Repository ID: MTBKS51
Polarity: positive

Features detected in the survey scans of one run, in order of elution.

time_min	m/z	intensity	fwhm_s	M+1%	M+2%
17.73	420.338	5.8e1	9	-	-
17.73	434.356	5.5e1	6	-	-
17.73	755.634	5.4e1	4	-	-
17.73	747.551	5.3e1	5	-	-
17.73	331.200	3.9e1	3	-	-
17.74	480.425	1.2e2	13	-	-
17.74	335.275	1.2e2	12	-	-
17.74	466.407	1.1e2	5	-	-
17.74	395.333	1.1e2	4	-	-
17.74	711.598	9.0e1	9	-	-
17.74	747.575	8.3e1	7	-	-
17.74	512.500	8.2e1	8	-	-
17.74	716.551	7.5e1	8	-	-
17.74	381.316	6.0e1	12	-	-
17.74	413.267	4.1e1	6	-	-
17.75	492.430	1.3e2	12	-	-
17.75	429.310	1.2e2	27	33	-
17.75	643.533	1.2e2	4	-	-
17.75	629.531	1.1e2	5	-	-
17.75	647.582	9.9e1	3	-	-
17.75	393.313	8.5e1	6	-	-
17.75	547.381	8.2e1	5	-	-
17.75	713.593	7.6e1	6	-	-
17.75	689.523	7.2e1	4	-	-
17.75	790.607	7.0e1	4	-	-
17.75	422.351	6.8e1	5	-	-
17.75	788.602	6.3e1	6	-	-
17.75	336.288	5.3e1	5	-	-
17.76	459.349	1.4e2	5	-	-
17.76	447.353	1.4e2	11	-	-
17.76	396.331	1.3e2	9	-	-
17.76	467.417	1.3e2	14	-	-
17.76	588.522	1.3e2	5	-	-
17.76	540.533	1.2e2	8	-	-
17.76	425.371	1.1e2	3	-	-
17.76	568.563	1.1e2	7	-	-
17.76	483.444	1.1e2	3	-	-
17.76	567.459	1.0e2	5	-	-
17.76	417.313	1.0e2	6	-	-
17.76	611.516	9.3e1	5	-	-
17.76	540.434	9.1e1	5	-	-
17.76	471.362	7.9e1	5	-	-
17.76	704.557	7.6e1	8	-	-
17.76	688.654	7.0e1	4	-	-
17.76	383.328	6.5e1	10	-	-
17.76	215.121	6.4e1	9	-	-
17.76	367.312	5.9e1	7	-	-
17.76	495.354	4.8e1	3	-	-
17.76	555.564	4.2e1	4	-	-
17.76	195.118	3.9e1	6	-	-
17.76	906.243	3.2e1	5	-	-
17.77	560.497	1.3e2	4	-	-
17.77	584.481	1.3e2	6	-	-
17.77	452.392	1.3e2	28	-	-
17.77	569.473	1.3e2	5	-	-
17.77	530.442	1.2e2	3	-	-
17.77	624.624	1.2e2	6	-	-
17.77	518.442	1.1e2	3	-	-
17.77	619.566	1.1e2	3	-	-
17.77	439.388	1.1e2	3	-	-
17.77	411.351	9.7e1	32	-	-
17.77	732.598	8.3e1	6	-	-
17.77	457.341	8.0e1	3	-	-
17.77	511.384	7.3e1	3	-	-
17.77	470.447	5.4e1	7	-	-
17.77	291.250	5.4e1	8	-	-
17.77	743.601	4.8e1	5	-	-
17.77	506.444	1.4e2	5	-	-
17.77	499.393	1.3e2	7	-	-
17.77	453.399	1.2e2	13	-	-
17.77	697.571	9.6e1	3	-	-
17.77	380.320	9.0e1	5	-	-
17.77	746.567	8.8e1	4	-	-
17.77	695.574	7.6e1	6	-	-
17.77	740.646	7.5e1	6	-	-
17.77	772.607	6.5e1	6	-	-
17.77	371.272	6.0e1	5	-	-
17.77	354.282	5.3e1	5	-	-
17.77	751.506	4.9e1	3	-	-
17.77	905.716	4.8e1	4	-	-
17.77	523.845	4.4e1	6	-	-
17.78	576.528	1.4e2	4	-	-
17.78	555.455	1.3e2	8	-	-
17.78	433.341	1.1e2	32	-	-
17.78	539.513	8.9e1	4	-	-
17.78	408.345	8.6e1	9	-	-
17.78	471.355	8.2e1	5	-	-
17.78	434.346	6.3e1	5	-	-
17.79	217.101	1.1e2	43	-	-
17.79	394.332	7.7e1	5	-	-
17.79	744.578	6.1e1	3	-	-
17.79	432.335	4.9e1	7	-	-
17.80	646.608	1.2e2	5	-	-
17.81	445.791	1.3e2	3	-	-
17.82	104.009	1.2e2	2	-	-
17.82	383.786	9.6e1	3	-	-
17.83	183.955	1.2e2	2	-	-
17.83	137.965	7.0e1	3	-	-
17.85	284.833	1.3e2	3	-	-
17.86	163.989	4.4e1	6	-	-
17.87	163.993	4.9e1	11	-	-
17.88	158.002	1.3e2	14	-	-
17.88	300.892	1.2e2	9	-	-
17.88	289.852	9.7e1	8	-	-
17.88	125.960	8.5e1	11	-	-
17.88	192.973	5.7e1	6	-	-
17.88	279.860	4.4e1	8	-	-
17.88	130.007	1.0e2	13	-	-
17.88	326.873	6.3e1	4	-	-
17.88	253.834	4.1e1	3	-	-
17.88	140.993	3.4e1	3	-	-
17.88	213.888	3.2e1	7	-	-
17.88	127.967	3.0e1	4	-	-
17.89	285.854	1.3e2	4	-	-
17.89	105.962	7.5e1	5	-	-
17.89	277.858	7.5e1	7	-	-
17.89	152.954	6.0e1	7	-	-
17.89	306.864	5.0e1	6	-	-
17.89	494.802	5.0e1	3	-	-
17.89	336.874	3.6e1	4	-	-
17.90	171.990	1.0e2	6	-	-
17.90	305.875	6.5e1	8	-	-
17.90	102.013	5.2e1	20	-	-
17.90	109.020	4.5e1	12	-	-
17.91	169.978	1.2e2	12	-	-
17.91	512.813	4.4e1	5	-	-
17.92	304.884	1.2e2	8	-	-
17.92	263.862	5.7e1	5	-	-
17.92	404.792	4.2e1	4	-	-
17.92	480.705	3.8e1	3	-	-
17.92	375.786	3.6e1	5	-	-
17.93	297.880	1.2e2	9	-	-
17.93	275.885	1.0e2	13	-	-
17.93	259.884	8.3e1	4	-	-
17.93	277.862	7.3e1	6	-	-
17.93	112.960	6.4e1	19	-	-
17.93	291.854	3.9e1	7	-	-
17.93	286.881	3.0e1	5	-	-
17.93	147.968	1.1e2	16	-	-
17.93	138.991	5.7e1	4	-	-
17.93	298.883	4.5e1	4	-	-
17.93	180.990	4.1e1	10	-	-
17.93	187.962	3.5e1	3	-	-
17.93	373.781	3.0e1	5	-	-
17.94	110.519	7.6e1	13	-	-
17.94	406.783	4.7e1	7	-	-
17.94	200.994	4.1e1	6	-	-
17.95	408.783	1.4e2	10	-	-
17.95	138.994	4.7e1	9	-	-
17.95	291.860	3.6e1	10	-	-
17.95	597.637	3.1e1	4	-	-
17.96	156.970	9.7e1	15	-	-
17.96	288.881	4.7e1	3	-	-
17.96	361.794	3.5e1	4	-	-
17.97	259.886	9.9e1	11	-	-
17.97	254.855	9.2e1	12	-	-
17.97	525.707	3.5e1	8	-	-
17.98	247.940	5.8e1	5	-	-
17.98	131.971	4.1e1	14	-	-
17.99	512.819	3.2e1	5	-	-
17.99	361.787	4.1e1	5	-	-
18.00	244.866	4.4e1	6	-	-
18.01	256.870	8.7e1	5	-	-
18.01	184.981	7.4e1	12	-	-
18.01	271.886	4.6e1	4	-	-
18.01	117.936	3.3e1	12	-	-
18.02	318.790	6.7e1	8	-	-
18.02	140.954	4.3e1	4	-	-
18.02	481.714	4.3e1	9	-	-
18.02	305.888	4.2e1	8	-	-
18.02	200.993	4.1e1	6	-	-
18.02	105.962	3.6e1	11	-	-
18.03	297.875	8.2e1	4	-	-
18.03	263.859	5.2e1	4	-	-
18.04	114.965	1.1e2	20	-	-
18.04	480.712	6.7e1	12	-	-
18.04	126.965	4.5e1	6	-	-
18.04	260.876	4.4e1	7	-	-
18.04	597.639	3.1e1	7	-	-
18.05	361.793	3.3e1	5	-	-
18.05	230.885	3.1e1	4	-	-
18.06	363.785	1.3e2	15	-	-
18.06	247.938	5.2e1	6	-	-
18.06	509.709	4.4e1	6	-	-
18.07	139.964	1.2e2	9	-	-
18.07	299.892	7.8e1	5	-	-
18.07	200.997	3.0e1	5	-	-
18.09	158.000	7.5e1	5	-	-
18.09	244.866	4.3e1	7	-	-
18.09	131.928	3.5e1	4	-	-
18.09	125.963	3.1e1	5	-	-
18.10	263.864	5.9e1	13	-	-
18.10	270.890	3.4e1	5	-	-
18.10	247.861	3.2e1	10	-	-
18.10	480.718	4.2e1	4	-	-
18.11	143.960	6.9e1	28	-	-
18.11	145.930	4.7e1	7	-	-
18.12	256.880	5.3e1	6	-	-
18.12	140.955	3.7e1	9	-	-
18.18	171.989	3.3e1	5	-	-
18.25	112.962	4.2e1	7	-	-
18.26	145.928	4.4e1	8	-	-
18.30	149.953	3.9e1	13	-	-
18.32	111.020	4.5e1	5	-	-
18.32	140.959	3.0e1	4	-	-
18.38	258.882	6.7e1	7	-	-
18.39	135.945	3.3e1	9	12	-
18.39	154.970	3.2e1	5	-	-
18.40	146.934	3.3e1	4	-	-
18.41	145.933	5.3e1	16	-	-
18.41	157.999	4.9e1	5	-	-
18.44	287.880	3.6e1	6	-	-
18.48	159.966	4.2e1	6	-	-
18.48	114.964	3.3e1	15	-	-
18.49	246.858	6.9e1	6	-	-
18.50	145.929	4.3e1	7	-	-
18.52	258.879	4.6e1	5	-	-
18.53	246.861	5.7e1	11	-	-
18.53	159.964	4.1e1	6	-	-
18.58	143.959	6.5e1	21	-	-
18.59	159.968	4.4e1	9	-	-
18.63	117.935	5.5e1	45	-	-
18.64	186.953	3.8e1	8	-	-
18.66	100.931	3.1e1	24	-	-
18.70	145.929	4.1e1	7	-	-
18.71	139.963	3.9e1	23	-	-
18.77	107.950	4.1e1	23	-	-
18.80	145.932	4.5e1	7	-	-
18.81	146.935	4.8e1	6	-	-
18.87	145.928	4.2e1	3	-	-
18.93	145.931	5.7e1	9	-	-
18.94	146.938	4.6e1	12	-	-
18.97	143.959	5.1e1	19	-	-
18.99	146.935	4.8e1	3	-	-
19.00	158.958	7.3e1	3	-	-
19.09	139.966	3.4e1	3	-	-
19.19	107.949	4.2e1	20	-	-
19.25	139.964	3.1e1	7	-	-
19.30	143.960	5.1e1	7	-	-
